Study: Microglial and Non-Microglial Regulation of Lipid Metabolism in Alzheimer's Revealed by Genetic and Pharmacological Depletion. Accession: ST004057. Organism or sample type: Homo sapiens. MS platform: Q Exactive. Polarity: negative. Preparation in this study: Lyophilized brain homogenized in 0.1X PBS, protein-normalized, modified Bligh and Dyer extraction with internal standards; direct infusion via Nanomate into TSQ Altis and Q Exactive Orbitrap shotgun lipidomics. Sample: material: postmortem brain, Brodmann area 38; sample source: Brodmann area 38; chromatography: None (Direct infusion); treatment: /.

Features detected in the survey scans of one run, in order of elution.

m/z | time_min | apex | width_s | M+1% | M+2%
723.450 | 1.42 | 2.1e4 | 4 | - | -
786.559 | 1.45 | 4.6e4 | 2 | - | -
834.480 | 1.45 | 3.6e4 | 5 | - | -
607.381 | 1.45 | 3.6e4 | 3 | - | -
788.575 | 1.45 | 2.3e4 | 10 | - | -
882.504 | 1.45 | 2.3e4 | 5 | - | -
749.933 | 1.45 | 2.1e4 | 4 | - | -
734.465 | 1.45 | 2.0e4 | 5 | - | -
978.544 | 1.45 | 2.0e4 | 2 | - | -
699.973 | 1.45 | 1.7e4 | 6 | - | -
787.848 | 1.45 | 1.7e4 | 6 | - | -
581.868 | 1.47 | 2.1e4 | 3 | - | -
743.224 | 1.48 | 1.7e4 | 5 | - | -
902.595 | 1.49 | 1.6e4 | 4 | - | -
716.323 | 1.50 | 2.5e4 | 13 | - | -
607.883 | 1.50 | 2.5e4 | 11 | - | -
645.336 | 1.50 | 2.0e4 | 11 | - | -
933.526 | 1.50 | 1.8e4 | 5 | - | -
854.575 | 1.50 | 1.5e4 | 5 | - | -
792.546 | 1.51 | 4.9e4 | 9 | - | -
578.269 | 1.51 | 3.4e4 | 7 | - | -
892.923 | 1.51 | 3.1e4 | 6 | - | -
616.356 | 1.51 | 3.1e4 | 5 | - | -
726.365 | 1.51 | 2.5e4 | 3 | - | -
577.436 | 1.51 | 2.3e4 | 5 | - | -
553.289 | 1.51 | 2.0e4 | 7 | - | -
804.532 | 1.51 | 2.0e4 | 8 | - | -
651.382 | 1.51 | 1.8e4 | 7 | - | -
553.086 | 1.51 | 1.4e4 | 3 | - | -
740.479 | 1.51 | 1.4e4 | 7 | - | -
595.381 | 1.52 | 4.4e4 | 9 | - | -
810.556 | 1.52 | 3.4e4 | 6 | - | -
871.562 | 1.52 | 2.3e4 | 9 | - | -
901.537 | 1.53 | 3.7e4 | 6 | - | -
834.563 | 1.53 | 3.1e4 | 6 | - | -
976.921 | 1.53 | 2.0e4 | 6 | - | -
563.330 | 1.53 | 1.8e4 | 7 | - | -
919.665 | 1.53 | 1.5e4 | 5 | - | -
872.529 | 1.53 | 1.5e4 | 5 | - | -
755.535 | 1.53 | 2.2e4 | 9 | - | -
841.494 | 1.53 | 2.1e4 | 10 | - | -
823.575 | 1.53 | 1.7e4 | 4 | - | -
859.519 | 1.54 | 5.1e4 | 11 | - | -
588.274 | 1.54 | 5.1e4 | 6 | - | -
744.548 | 1.54 | 4.0e4 | 4 | - | -
854.511 | 1.54 | 1.7e4 | 4 | - | -
553.791 | 1.54 | 1.4e4 | 6 | - | -
942.800 | 1.55 | 6.0e4 | 5 | 52 | -
586.492 | 1.55 | 5.9e4 | 6 | - | -
915.634 | 1.55 | 4.8e4 | 7 | - | -
771.510 | 1.55 | 4.5e4 | 7 | - | -
594.876 | 1.55 | 4.4e4 | 2 | - | -
572.210 | 1.55 | 4.3e4 | 5 | - | -
678.398 | 1.55 | 4.1e4 | 7 | - | -
846.542 | 1.55 | 3.8e4 | 5 | - | -
780.524 | 1.55 | 3.7e4 | 9 | 67 | -
818.575 | 1.55 | 3.6e4 | 6 | - | -
907.526 | 1.55 | 3.4e4 | 5 | - | -
862.646 | 1.55 | 3.4e4 | 6 | - | -
683.588 | 1.55 | 3.4e4 | 6 | - | -
749.473 | 1.55 | 3.2e4 | 11 | - | -
678.459 | 1.55 | 3.2e4 | 9 | - | -
803.535 | 1.55 | 3.0e4 | 5 | - | -
634.331 | 1.55 | 3.0e4 | 6 | - | -
868.595 | 1.55 | 2.9e4 | 6 | - | -
723.450 | 1.55 | 2.8e4 | 8 | - | -
776.516 | 1.55 | 2.8e4 | 13 | - | -
915.578 | 1.55 | 2.8e4 | 5 | - | -
860.630 | 1.55 | 2.8e4 | 15 | 76 | -
785.510 | 1.55 | 2.7e4 | 9 | - | -
734.465 | 1.55 | 2.6e4 | 4 | - | -
991.519 | 1.55 | 2.4e4 | 8 | - | -
902.536 | 1.55 | 2.2e4 | 7 | - | -
608.315 | 1.55 | 1.9e4 | 4 | - | -
620.350 | 1.55 | 1.9e4 | 4 | - | -
671.459 | 1.55 | 1.8e4 | 4 | - | -
588.325 | 1.56 | 4.1e4 | 5 | - | -
572.293 | 1.56 | 2.2e4 | 6 | - | -
795.438 | 1.58 | 8.3e3 | 5 | - | -
676.943 | 1.60 | 1.9e4 | 4 | - | -
804.947 | 1.60 | 1.3e4 | 4 | - | -
863.650 | 1.60 | 3.2e4 | 3 | - | -
580.860 | 1.60 | 2.9e4 | 7 | - | -
726.939 | 1.60 | 2.7e4 | 13 | - | -
958.784 | 1.60 | 2.4e4 | 12 | - | -
618.875 | 1.60 | 2.4e4 | 6 | - | -
823.575 | 1.60 | 2.3e4 | 3 | - | -
684.535 | 1.60 | 2.2e4 | 3 | - | -
978.544 | 1.60 | 2.0e4 | 3 | - | -
564.338 | 1.60 | 1.8e4 | 4 | - | -
795.510 | 1.65 | 6.0e4 | 7 | - | -
722.507 | 1.65 | 5.9e4 | 8 | - | -
581.366 | 1.65 | 3.9e4 | 3 | - | -
914.495 | 1.65 | 3.9e4 | 5 | - | -
556.299 | 1.65 | 3.7e4 | 12 | - | -
552.268 | 1.65 | 3.4e4 | 12 | - | -
585.483 | 1.65 | 3.3e4 | 9 | - | -
743.536 | 1.65 | 3.1e4 | 6 | - | -
553.290 | 1.65 | 3.0e4 | 5 | - | -
587.365 | 1.65 | 3.0e4 | 5 | - | -
934.934 | 1.65 | 2.7e4 | 6 | - | -
950.524 | 1.65 | 2.6e4 | 3 | - | -
787.561 | 1.65 | 2.6e4 | 9 | - | -
752.544 | 1.65 | 2.5e4 | 5 | - | -
827.512 | 1.65 | 2.4e4 | 5 | - | -
660.949 | 1.65 | 2.3e4 | 11 | - | -
854.511 | 1.65 | 2.3e4 | 4 | - | -
721.496 | 1.65 | 2.2e4 | 4 | - | -
808.563 | 1.65 | 2.2e4 | 6 | - | -
659.380 | 1.66 | 5.8e4 | 3 | - | -
617.366 | 1.66 | 4.8e4 | 5 | 53 | -
722.966 | 1.66 | 4.4e4 | 4 | - | -
603.317 | 1.66 | 4.0e4 | 14 | - | -
827.556 | 1.66 | 3.9e4 | 5 | - | -
586.309 | 1.66 | 3.3e4 | 7 | - | -
674.398 | 1.66 | 3.2e4 | 3 | - | -
580.358 | 1.66 | 3.2e4 | 3 | - | -
773.546 | 1.66 | 3.1e4 | 2 | - | -
887.471 | 1.66 | 2.7e4 | 3 | - | -
768.540 | 1.66 | 2.6e4 | 10 | - | -
718.459 | 1.66 | 2.4e4 | 7 | - | -
589.277 | 1.66 | 2.4e4 | 4 | - | -
596.264 | 1.66 | 2.2e4 | 3 | - | -
885.495 | 1.66 | 2.2e4 | 6 | - | -
620.351 | 1.67 | 2.3e4 | 4 | - | -
649.402 | 1.67 | 2.2e4 | 13 | - | -
683.495 | 1.68 | 4.1e4 | 4 | - | -
657.480 | 1.68 | 2.3e4 | 3 | - | -
639.456 | 1.68 | 1.8e4 | 4 | - | -
734.464 | 1.68 | 1.7e4 | 4 | - | -
722.464 | 1.69 | 2.9e4 | 17 | - | -
562.259 | 1.70 | 6.0e4 | 14 | - | -
835.580 | 1.70 | 5.9e4 | 4 | - | -
826.508 | 1.70 | 5.8e4 | 3 | - | -
938.824 | 1.70 | 5.7e4 | 9 | - | -
674.361 | 1.70 | 5.7e4 | 5 | - | -
760.941 | 1.70 | 5.6e4 | 3 | - | -
892.525 | 1.70 | 5.6e4 | 2 | - | -
586.225 | 1.70 | 5.5e4 | 3 | - | -
796.506 | 1.70 | 5.5e4 | 12 | 52 | -
586.345 | 1.70 | 5.5e4 | 3 | - | -
688.292 | 1.70 | 5.2e4 | 14 | - | -
772.542 | 1.70 | 5.1e4 | 14 | - | -
576.281 | 1.70 | 5.1e4 | 3 | 64 | -
575.164 | 1.70 | 5.0e4 | 14 | - | -
991.519 | 1.70 | 4.9e4 | 4 | - | -
593.231 | 1.70 | 4.9e4 | 3 | - | -
681.467 | 1.70 | 4.9e4 | 6 | - | -
588.325 | 1.70 | 4.9e4 | 5 | - | -
745.496 | 1.70 | 4.8e4 | 3 | - | -
803.535 | 1.70 | 4.7e4 | 6 | - | -
726.365 | 1.70 | 4.6e4 | 6 | - | -
560.330 | 1.70 | 4.6e4 | 8 | - | -
710.463 | 1.70 | 4.6e4 | 10 | - | -
565.514 | 1.70 | 4.5e4 | 5 | - | -
728.554 | 1.70 | 4.4e4 | 10 | - | -
821.545 | 1.70 | 4.4e4 | 6 | - | -
645.444 | 1.70 | 4.3e4 | 4 | - | -
551.185 | 1.70 | 4.3e4 | 3 | - | -
559.468 | 1.70 | 4.3e4 | 2 | - | -
691.314 | 1.70 | 4.1e4 | 6 | - | -
823.559 | 1.70 | 4.1e4 | 6 | - | -
781.527 | 1.70 | 4.1e4 | 6 | - | -
567.530 | 1.70 | 4.1e4 | 6 | - | -
664.342 | 1.70 | 4.1e4 | 2 | - | -
847.525 | 1.70 | 4.0e4 | 12 | - | -
700.494 | 1.70 | 4.0e4 | 10 | - | -
874.600 | 1.70 | 3.8e4 | 8 | - | -
734.966 | 1.70 | 3.8e4 | 8 | - | -
842.987 | 1.70 | 3.8e4 | 9 | - | -
700.411 | 1.70 | 3.8e4 | 6 | - | -
593.403 | 1.70 | 3.7e4 | 15 | - | -
673.388 | 1.70 | 3.7e4 | 13 | - | -
553.087 | 1.70 | 3.7e4 | 3 | - | -
736.434 | 1.70 | 3.7e4 | 5 | - | -
856.504 | 1.70 | 3.5e4 | 7 | - | -
988.835 | 1.70 | 3.4e4 | 16 | - | -
714.307 | 1.70 | 3.3e4 | 3 | - | -
767.513 | 1.70 | 3.3e4 | 3 | - | -
905.510 | 1.70 | 3.3e4 | 15 | - | -
646.366 | 1.70 | 3.3e4 | 6 | - | -
592.306 | 1.70 | 3.2e4 | 8 | - | -
691.522 | 1.70 | 3.2e4 | 7 | - | -
929.540 | 1.70 | 3.1e4 | 17 | - | -
845.639 | 1.70 | 3.0e4 | 14 | - | -
660.382 | 1.70 | 3.0e4 | 10 | - | -
645.336 | 1.70 | 2.9e4 | 8 | - | -
844.600 | 1.70 | 2.8e4 | 5 | - | -
981.510 | 1.70 | 2.7e4 | 4 | - | -
699.472 | 1.71 | 5.7e4 | 6 | 51 | -
751.521 | 1.71 | 4.8e4 | 7 | - | -
749.933 | 1.71 | 4.7e4 | 3 | - | -
862.605 | 1.71 | 3.9e4 | 3 | - | -
787.432 | 1.71 | 3.8e4 | 5 | - | -
760.981 | 1.75 | 3.8e4 | 5 | - | -
899.503 | 1.75 | 2.6e4 | 19 | - | -
970.930 | 1.76 | 5.8e4 | 4 | - | -
716.517 | 1.76 | 5.7e4 | 2 | - | -
593.366 | 1.76 | 5.4e4 | 6 | 89 | -
650.397 | 1.76 | 5.3e4 | 8 | - | -
851.520 | 1.76 | 5.2e4 | 13 | - | -
900.616 | 1.76 | 5.1e4 | 10 | - | -
786.559 | 1.76 | 5.1e4 | 5 | - | -
746.481 | 1.76 | 4.9e4 | 13 | - | -
723.490 | 1.76 | 4.7e4 | 12 | - | -
748.494 | 1.76 | 4.5e4 | 11 | - | -
710.966 | 1.76 | 4.5e4 | 3 | - | -
977.540 | 1.76 | 4.4e4 | 12 | - | -
851.556 | 1.76 | 4.2e4 | 6 | - | -
846.520 | 1.76 | 3.8e4 | 13 | - | -
782.528 | 1.76 | 3.6e4 | 4 | - | -
840.525 | 1.76 | 3.5e4 | 5 | - | -
802.511 | 1.76 | 3.2e4 | 3 | - | -
855.495 | 1.76 | 3.0e4 | 3 | - | -
879.599 | 1.76 | 3.0e4 | 15 | - | -
930.490 | 1.76 | 2.9e4 | 4 | - | -
589.278 | 1.76 | 2.5e4 | 4 | - | -
603.123 | 1.76 | 2.5e4 | 3 | - | -
858.463 | 1.76 | 2.2e4 | 5 | - | -
887.471 | 1.76 | 2.2e4 | 4 | - | -
684.535 | 1.76 | 2.2e4 | 4 | - | -
831.530 | 1.76 | 2.1e4 | 6 | - | -
835.567 | 1.76 | 2.1e4 | 5 | - | -
801.540 | 1.77 | 5.9e4 | 20 | - | -
949.520 | 1.77 | 5.5e4 | 5 | - | -
604.357 | 1.77 | 5.3e4 | 5 | - | -
820.542 | 1.77 | 4.9e4 | 5 | - | -
804.548 | 1.77 | 4.7e4 | 5 | - | -
844.556 | 1.77 | 4.6e4 | 5 | - | -
892.636 | 1.77 | 4.4e4 | 5 | - | -
643.549 | 1.77 | 3.9e4 | 6 | - | -
607.380 | 1.77 | 3.7e4 | 12 | - | -
889.571 | 1.77 | 3.7e4 | 4 | - | -
665.434 | 1.77 | 3.7e4 | 6 | - | -
732.475 | 1.77 | 3.6e4 | 7 | - | -
736.292 | 1.77 | 3.2e4 | 5 | - | -
582.277 | 1.77 | 3.0e4 | 3 | - | -
875.603 | 1.77 | 2.5e4 | 4 | - | -
930.626 | 1.77 | 2.2e4 | 11 | - | -
634.366 | 1.79 | 5.1e4 | 12 | - | -
857.460 | 1.79 | 5.1e4 | 9 | - | -
827.450 | 1.79 | 4.9e4 | 6 | - | -
759.511 | 1.79 | 4.1e4 | 5 | - | -
741.377 | 1.79 | 3.9e4 | 8 | - | -
823.560 | 1.79 | 3.7e4 | 5 | - | -
811.562 | 1.79 | 3.5e4 | 16 | - | -
788.575 | 1.79 | 3.5e4 | 13 | - | -
771.387 | 1.79 | 3.4e4 | 13 | - | -
674.398 | 1.79 | 3.1e4 | 8 | - | -
588.361 | 1.79 | 2.7e4 | 12 | - | -
572.366 | 1.79 | 2.7e4 | 4 | - | -
827.556 | 1.79 | 2.4e4 | 4 | - | -
618.875 | 1.79 | 2.3e4 | 7 | - | -
822.572 | 1.80 | 5.5e4 | 12 | - | -
793.551 | 1.80 | 5.0e4 | 14 | - | -
722.507 | 1.80 | 5.0e4 | 3 | - | -
844.635 | 1.80 | 4.5e4 | 6 | - | -
591.224 | 1.80 | 3.7e4 | 5 | - | -
701.525 | 1.80 | 3.4e4 | 5 | - | -
860.630 | 1.80 | 3.0e4 | 13 | - | -
889.555 | 1.80 | 2.9e4 | 7 | - | -
854.511 | 1.80 | 2.7e4 | 6 | - | -
807.566 | 1.80 | 2.5e4 | 9 | - | -
592.358 | 1.81 | 5.8e4 | 3 | - | -
795.529 | 1.81 | 2.6e4 | 4 | - | -
743.535 | 1.81 | 3.5e4 | 4 | - | -
882.504 | 1.81 | 3.4e4 | 10 | - | -
699.472 | 1.81 | 2.9e4 | 4 | - | -
734.464 | 1.81 | 2.6e4 | 2 | 123 | -
553.289 | 1.85 | 2.1e4 | 9 | - | -
766.390 | 1.85 | 1.9e4 | 4 | - | -
807.528 | 1.86 | 6.0e4 | 3 | - | -
769.495 | 1.86 | 6.0e4 | 3 | - | -
602.340 | 1.86 | 5.7e4 | 3 | - | -
595.381 | 1.86 | 5.4e4 | 19 | - | -
711.472 | 1.86 | 5.3e4 | 4 | - | -
600.488 | 1.86 | 5.1e4 | 5 | - | -
576.443 | 1.86 | 5.0e4 | 3 | - | -
957.780 | 1.86 | 4.9e4 | 3 | - | -
650.061 | 1.86 | 4.9e4 | 8 | - | -
791.549 | 1.86 | 4.8e4 | 6 | - | -
912.560 | 1.86 | 4.7e4 | 5 | - | -
847.525 | 1.86 | 4.4e4 | 3 | - | -
587.497 | 1.86 | 4.3e4 | 4 | - | -
559.467 | 1.86 | 4.1e4 | 2 | - | -
572.476 | 1.86 | 4.0e4 | 3 | - | -
681.467 | 1.86 | 4.0e4 | 5 | - | -
915.634 | 1.86 | 4.0e4 | 3 | - | -
762.996 | 1.86 | 3.9e4 | 9 | - | -
565.533 | 1.86 | 3.7e4 | 13 | - | -
862.605 | 1.86 | 3.6e4 | 5 | - | -
802.511 | 1.86 | 3.4e4 | 4 | - | -
826.554 | 1.86 | 3.3e4 | 4 | - | -
841.494 | 1.86 | 3.2e4 | 7 | - | -
582.277 | 1.86 | 3.1e4 | 5 | - | -
691.522 | 1.86 | 3.1e4 | 7 | - | -
893.529 | 1.86 | 3.0e4 | 4 | - | -
782.527 | 1.86 | 2.8e4 | 4 | - | -
556.299 | 1.86 | 2.8e4 | 6 | - | -
552.268 | 1.86 | 2.7e4 | 8 | - | -
607.356 | 1.86 | 2.4e4 | 6 | - | -
580.358 | 1.86 | 2.4e4 | 5 | - | -
781.527 | 1.86 | 2.2e4 | 6 | - | -
795.436 | 1.86 | 2.2e4 | 4 | - | -
649.402 | 1.86 | 2.2e4 | 5 | - | -
709.364 | 1.87 | 4.4e4 | 4 | - | -
776.501 | 1.87 | 3.5e4 | 6 | - | -
723.257 | 1.87 | 3.4e4 | 6 | - | -
691.314 | 1.87 | 2.5e4 | 4 | - | -
853.838 | 1.87 | 2.3e4 | 2 | - | -
721.496 | 1.87 | 2.3e4 | 7 | - | -
899.503 | 1.87 | 2.0e4 | 5 | - | -
786.559 | 1.88 | 5.0e4 | 5 | 57 | -
752.842 | 1.88 | 3.9e4 | 5 | - | -
834.563 | 1.88 | 3.4e4 | 4 | - | -
572.210 | 1.88 | 3.1e4 | 4 | - | -
821.849 | 1.88 | 3.1e4 | 13 | - | -
664.342 | 1.88 | 2.8e4 | 5 | - | -
904.940 | 1.88 | 2.4e4 | 10 | - | -
793.495 | 1.88 | 2.3e4 | 6 | - | -
804.531 | 1.88 | 2.2e4 | 4 | - | -
914.494 | 1.88 | 2.1e4 | 4 | - | -
800.926 | 1.88 | 2.1e4 | 3 | - | -
724.444 | 1.88 | 2.5e4 | 5 | - | -
820.557 | 1.89 | 1.7e4 | 5 | - | -
847.637 | 1.90 | 2.2e4 | 3 | - | -
803.535 | 1.91 | 2.0e4 | 3 | - | -
767.512 | 1.91 | 1.6e4 | 4 | - | -
862.645 | 1.91 | 1.4e4 | 3 | - | -
714.997 | 1.95 | 3.1e4 | 4 | - | -
581.509 | 1.95 | 2.9e4 | 4 | - | -
827.451 | 1.95 | 2.8e4 | 4 | - | -
593.231 | 1.96 | 4.9e4 | 4 | - | -
872.834 | 1.96 | 3.2e4 | 3 | - | -
586.226 | 1.96 | 2.6e4 | 4 | - | -
934.657 | 1.97 | 2.9e4 | 5 | - | -
617.867 | 1.97 | 2.8e4 | 10 | - | -
821.510 | 1.98 | 5.6e4 | 5 | - | -
901.537 | 1.98 | 4.8e4 | 3 | - | -
559.468 | 1.98 | 3.3e4 | 3 | - | -
558.061 | 1.98 | 3.1e4 | 3 | - | -
918.534 | 1.98 | 2.8e4 | 16 | - | -
840.525 | 1.98 | 2.6e4 | 4 | - | -
791.549 | 1.99 | 5.8e4 | 7 | - | -
976.775 | 1.99 | 5.4e4 | 13 | - | -
806.564 | 1.99 | 5.1e4 | 9 | - | -
867.514 | 1.99 | 5.0e4 | 7 | - | -
851.557 | 1.99 | 4.6e4 | 12 | - | -
918.656 | 1.99 | 4.5e4 | 17 | - | -
848.501 | 1.99 | 4.4e4 | 9 | - | -
805.515 | 1.99 | 3.9e4 | 5 | - | -
846.542 | 1.99 | 3.6e4 | 4 | - | -
796.507 | 1.99 | 3.1e4 | 12 | - | -
994.875 | 2.02 | 4.6e4 | 6 | - | -
794.526 | 2.03 | 5.6e4 | 9 | - | -
803.556 | 2.03 | 5.2e4 | 21 | - | -
592.860 | 2.03 | 4.0e4 | 8 | - | -
696.474 | 2.03 | 3.4e4 | 4 | - | -
807.494 | 2.04 | 5.9e4 | 19 | - | -
715.468 | 2.04 | 5.6e4 | 12 | - | -
556.312 | 2.04 | 5.6e4 | 8 | - | -
807.529 | 2.04 | 5.5e4 | 8 | - | -
720.512 | 2.04 | 5.4e4 | 20 | - | -
628.538 | 2.04 | 5.2e4 | 5 | - | -
949.520 | 2.04 | 4.8e4 | 14 | - | -
723.490 | 2.04 | 4.6e4 | 19 | - | -
630.372 | 2.04 | 4.6e4 | 13 | - | -
944.879 | 2.04 | 4.3e4 | 5 | - | -
798.529 | 2.04 | 4.1e4 | 8 | - | -
765.520 | 2.04 | 4.1e4 | 12 | - | -
634.366 | 2.04 | 4.0e4 | 5 | - | -
593.868 | 2.04 | 3.9e4 | 5 | - | -
734.966 | 2.04 | 3.8e4 | 4 | - | -
793.551 | 2.04 | 3.8e4 | 13 | - | -
766.509 | 2.04 | 3.7e4 | 21 | - | -
756.929 | 2.04 | 3.7e4 | 4 | - | -
567.530 | 2.04 | 3.6e4 | 4 | - | -
616.357 | 2.04 | 3.6e4 | 3 | - | -
826.547 | 2.04 | 3.5e4 | 5 | - | -
973.829 | 2.04 | 3.5e4 | 4 | - | -
581.366 | 2.05 | 4.7e4 | 13 | - | -
600.489 | 2.05 | 4.1e4 | 8 | - | -
759.511 | 2.05 | 4.0e4 | 9 | - | -
692.441 | 2.05 | 4.0e4 | 8 | - | -
834.563 | 2.05 | 3.8e4 | 4 | - | -
795.510 | 2.05 | 3.8e4 | 9 | - | -
818.429 | 2.05 | 3.8e4 | 8 | - | -
710.463 | 2.05 | 3.8e4 | 8 | - | -
722.966 | 2.05 | 3.4e4 | 4 | - | -
668.440 | 2.06 | 4.5e4 | 6 | - | -
588.325 | 2.06 | 4.3e4 | 8 | - | -
787.847 | 2.06 | 2.7e4 | 7 | - | -
744.511 | 2.07 | 3.7e4 | 15 | - | -
988.835 | 2.08 | 4.7e4 | 11 | - | -
804.547 | 2.08 | 3.4e4 | 7 | - | -
595.884 | 2.08 | 3.3e4 | 4 | - | -
732.475 | 2.08 | 3.1e4 | 5 | - | -
914.631 | 2.09 | 6.0e4 | 9 | 65 | -
754.532 | 2.09 | 5.8e4 | 17 | - | -
805.495 | 2.09 | 5.8e4 | 18 | - | -
